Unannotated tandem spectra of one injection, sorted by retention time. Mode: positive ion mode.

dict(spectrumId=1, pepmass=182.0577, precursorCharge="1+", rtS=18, peaks=[(72.9374,4),(90.9475,2),(102.9479,2),(105.9629,1),(113.9639,10),(116.9661,7),(123.0417,2),(130.9819,4),(131.9741,6),(132.9589,1),(140.9514,2),(141.9586,2),(144.9976,4),(148.9765,1),(155.9745,8),(156.9978,1),(159.0132,38),(159.9692,5),(160.0139,1),(176.9805,2),(177.9565,4),(182.0578,100)])

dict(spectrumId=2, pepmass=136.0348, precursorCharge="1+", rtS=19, peaks=[(91.0543,5),(97.0077,14),(99.0032,13),(113.0189,36),(122.0192,100),(136.0348,31)])

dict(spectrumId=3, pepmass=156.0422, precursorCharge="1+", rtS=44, peaks=[(70.0651,2),(72.9374,58),(73.9378,2),(74.0966,16),(90.9478,33),(94.0222,2),(108.9582,10),(113.9638,84),(114.9647,4),(115.9641,11),(125.8579,2),(130.0627,10),(131.9743,61),(132.9591,3),(132.9761,5),(133.9739,4),(140.9509,3),(142.9670,3),(156.0422,100)])

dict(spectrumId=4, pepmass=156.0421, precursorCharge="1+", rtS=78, peaks=[(58.0656,2),(72.9374,50),(73.9378,3),(74.0966,14),(90.9478,29),(91.9477,2),(102.9480,2),(108.9581,9),(113.9637,76),(114.9646,3),(115.9639,10),(116.9668,2),(130.0627,11),(131.9742,51),(132.9596,3),(132.9767,3),(133.9740,3),(142.9664,2),(156.0421,100)])

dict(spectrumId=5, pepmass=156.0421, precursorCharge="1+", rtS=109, peaks=[(58.0657,2),(72.9373,53),(74.0966,16),(90.9477,31),(108.9583,9),(113.9638,87),(114.9651,5),(115.9641,9),(130.0631,15),(131.9742,58),(132.9586,9),(132.9756,3),(133.9744,4),(139.1581,2),(146.9744,3),(156.0421,100)])

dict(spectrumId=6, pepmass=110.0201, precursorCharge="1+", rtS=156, peaks=[(67.0545,3),(72.9375,3),(77.9988,5),(79.0544,4),(81.0702,7),(87.0041,100),(88.0045,4),(90.9475,3),(96.0094,19),(97.0097,3),(105.0034,3)])

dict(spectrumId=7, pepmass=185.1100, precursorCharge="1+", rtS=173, peaks=[(50.9842,4),(84.9599,100),(91.9223,5),(102.9704,30),(120.9808,10),(143.9968,11),(162.0079,35),(162.0193,5)])

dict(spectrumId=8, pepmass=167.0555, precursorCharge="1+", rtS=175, peaks=[(84.9598,100),(102.9703,30),(120.9809,17),(125.9642,3),(143.9967,6),(149.0447,3),(167.0555,15)])

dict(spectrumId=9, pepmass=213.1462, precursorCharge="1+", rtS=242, peaks=[(53.0392,6),(88.0757,21),(89.9632,5),(115.8375,4),(131.8758,5),(131.9300,6),(141.0004,19),(143.0870,5),(145.0428,5),(149.9403,19),(158.0274,10),(213.1448,100)])

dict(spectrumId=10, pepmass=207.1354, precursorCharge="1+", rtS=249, peaks=[(58.0657,3),(84.9598,100),(102.9702,20),(115.9643,5),(120.9809,16),(125.9862,7),(143.9967,27),(149.0596,18),(207.1366,30)])

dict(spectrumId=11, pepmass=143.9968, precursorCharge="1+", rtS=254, peaks=[(56.9653,6),(70.0129,3),(79.0180,27),(84.9598,48),(88.0232,25),(97.0077,10),(102.9703,14),(120.0236,11),(120.9809,9),(121.9662,11),(122.0192,100),(134.0124,3)])

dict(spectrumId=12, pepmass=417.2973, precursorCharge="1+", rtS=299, peaks=[(68.0249,2),(181.1363,3),(366.8495,3),(417.2974,100)])

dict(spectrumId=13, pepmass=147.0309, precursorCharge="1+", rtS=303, peaks=[(64.9276,8),(97.0077,6),(122.0190,10),(123.9644,50),(124.0149,100),(142.0256,21),(147.0316,3)])

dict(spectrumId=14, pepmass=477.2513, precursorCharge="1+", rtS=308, peaks=[(82.9451,17),(82.9878,2),(160.9201,2),(177.2137,3),(413.2368,15),(431.2478,47),(432.2516,4),(436.8811,3),(437.2615,22),(449.2573,100),(450.2597,10),(454.2555,3)])

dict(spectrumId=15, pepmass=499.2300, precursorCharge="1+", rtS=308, peaks=[(90.8623,7),(107.9666,100),(155.1302,7),(169.0651,6),(471.2382,11),(499.2327,48)])

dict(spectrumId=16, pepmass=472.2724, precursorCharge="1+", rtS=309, peaks=[(80.9480,40),(395.2256,4),(413.2363,15),(431.2433,50),(432.2479,8),(449.2570,100),(450.2610,11)])

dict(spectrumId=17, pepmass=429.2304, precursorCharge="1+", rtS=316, peaks=[(56.9057,3),(82.0983,3),(136.9082,4),(155.0798,4),(369.1464,4),(411.2193,5),(429.2305,100)])

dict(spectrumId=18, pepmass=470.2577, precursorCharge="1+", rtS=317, peaks=[(429.2315,21),(447.2420,100),(448.2459,10)])

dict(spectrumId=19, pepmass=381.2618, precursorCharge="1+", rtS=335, peaks=[(171.0629,19),(173.0785,6),(173.8799,6),(175.0773,5),(240.9138,5),(294.8300,5),(314.0000,5),(352.8857,5),(381.2616,100)])

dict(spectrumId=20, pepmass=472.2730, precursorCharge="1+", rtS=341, peaks=[(80.9481,24),(395.2264,3),(413.2367,19),(431.1902,2),(431.2477,49),(432.2499,9),(449.2578,100),(450.2622,16),(467.2700,6)])

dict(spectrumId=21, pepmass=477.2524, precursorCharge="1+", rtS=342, peaks=[(82.9448,9),(84.9063,6),(164.1077,6),(413.2350,10),(431.2472,55),(449.2563,100),(450.2609,12)])

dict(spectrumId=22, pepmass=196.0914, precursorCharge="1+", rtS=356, peaks=[(71.9522,4),(72.9374,18),(90.9477,10),(110.0713,3),(113.9637,100),(130.9891,3),(131.9743,73),(136.0475,5),(138.0662,26),(139.0696,3),(149.9852,3),(154.9900,4),(173.0009,3),(196.0912,16)])

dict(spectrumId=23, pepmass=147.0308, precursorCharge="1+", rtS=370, peaks=[(64.9276,21),(92.0184,3),(97.0076,4),(104.9080,2),(105.9537,10),(119.0858,3),(122.0193,7),(123.9644,100),(124.0150,92),(142.0254,16)])

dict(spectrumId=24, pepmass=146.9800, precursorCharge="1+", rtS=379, peaks=[(64.9276,15),(97.0074,2),(105.9538,6),(122.0193,3),(123.9644,100),(124.0150,75),(142.0256,9)])

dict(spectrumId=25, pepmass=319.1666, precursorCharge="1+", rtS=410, peaks=[(72.0965,4),(80.9480,20),(197.8077,5),(272.8538,7),(287.2789,5),(319.1664,100)])

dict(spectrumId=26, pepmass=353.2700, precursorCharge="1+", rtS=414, peaks=[(69.0764,6),(81.9181,7),(163.8801,7),(230.0311,8),(230.1402,15),(353.2664,100)])

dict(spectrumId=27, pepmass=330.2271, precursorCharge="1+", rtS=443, peaks=[(65.8907,2),(124.0870,4),(134.0188,3),(153.0029,11),(155.0188,19),(171.0139,100),(172.0141,4),(207.1251,4),(207.9937,3),(221.1031,4),(223.1190,6),(236.8723,2),(239.1128,33),(240.1149,3),(294.2625,3),(307.2119,19)])

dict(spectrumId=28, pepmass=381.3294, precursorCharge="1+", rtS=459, peaks=[(52.9974,3),(67.9456,3),(80.9478,4),(83.0580,4),(129.0476,19),(145.0427,7),(152.9371,4),(156.1409,5),(200.9179,4),(265.0348,5),(381.3296,100)])

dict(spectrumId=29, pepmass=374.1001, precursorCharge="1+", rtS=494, peaks=[(73.0471,19),(73.0508,3),(75.0441,4),(80.9481,4),(91.0574,100),(92.0565,14),(92.0613,5),(93.0366,3),(93.0544,23),(113.9592,3),(270.9767,12),(285.0093,5),(286.0091,5),(287.0067,40),(288.0085,13),(296.0331,3),(305.0182,14),(338.8259,3),(357.0668,20),(358.0683,6)])

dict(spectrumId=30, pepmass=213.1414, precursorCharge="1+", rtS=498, peaks=[(88.0756,5),(90.9033,8),(121.9567,6),(129.0477,2),(131.9298,27),(141.0004,3),(145.0426,8),(148.9437,8),(148.9687,5),(149.9404,100),(167.9516,9),(172.9564,7),(195.1309,3),(197.1112,2),(213.1417,21)])

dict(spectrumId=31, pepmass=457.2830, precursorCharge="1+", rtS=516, peaks=[(80.9482,8),(82.9450,7),(106.9841,6),(107.0332,7),(187.8082,7),(220.8571,7),(289.0982,10),(345.1626,55),(362.2467,7),(364.7038,9),(401.2244,100),(402.2283,9),(457.2785,68)])

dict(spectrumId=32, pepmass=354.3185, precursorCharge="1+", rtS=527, peaks=[(59.0111,5),(73.0471,10),(75.0263,6),(79.0211,22),(81.0004,7),(91.0574,100),(93.0367,23),(94.9533,4),(95.0159,25),(117.0731,22),(131.0888,7),(132.9872,6),(152.0958,4),(173.8406,4),(215.1695,4),(268.9785,7),(285.0097,39),(303.1190,4),(313.2927,8),(331.3018,6),(341.7233,5)])

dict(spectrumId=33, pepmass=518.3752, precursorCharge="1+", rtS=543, peaks=[(50.0136,4),(249.0676,6),(305.1292,28),(361.1928,100),(362.1965,6),(369.7432,5),(417.2531,47),(473.3155,45),(474.3246,9),(491.6845,5)])

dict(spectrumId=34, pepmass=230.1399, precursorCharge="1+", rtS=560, peaks=[(98.0100,5),(127.9974,6),(148.0865,10),(152.8404,4),(230.1401,100)])

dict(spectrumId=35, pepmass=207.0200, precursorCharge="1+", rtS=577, peaks=[(115.9641,100),(116.9719,6),(133.9746,53),(156.9908,4),(165.9906,6),(184.0016,19)])

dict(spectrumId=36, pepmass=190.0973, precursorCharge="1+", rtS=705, peaks=[(63.0139,4),(107.0603,28),(148.0867,43),(149.0708,6),(149.0813,13),(172.0870,22),(173.0828,6),(190.0955,100)])

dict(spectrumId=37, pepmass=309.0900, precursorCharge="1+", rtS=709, peaks=[(69.0703,4),(90.9766,70),(106.8844,5),(198.1839,6),(227.0359,6),(229.0138,12),(268.0619,100)])

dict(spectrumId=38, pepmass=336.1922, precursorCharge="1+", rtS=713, peaks=[(82.8658,1),(106.1056,2),(124.0869,10),(130.1240,2),(148.0864,3),(192.8872,2),(204.2482,2),(213.1136,24),(218.8686,11),(232.8703,2),(236.8787,3),(254.1393,3),(272.8661,2),(276.8735,3),(289.8815,2),(290.8762,10),(336.1931,100)])

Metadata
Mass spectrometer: Q Exactive
Method: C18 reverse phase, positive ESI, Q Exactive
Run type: standard
Dataset: ONR Primary Bile acids
Accession: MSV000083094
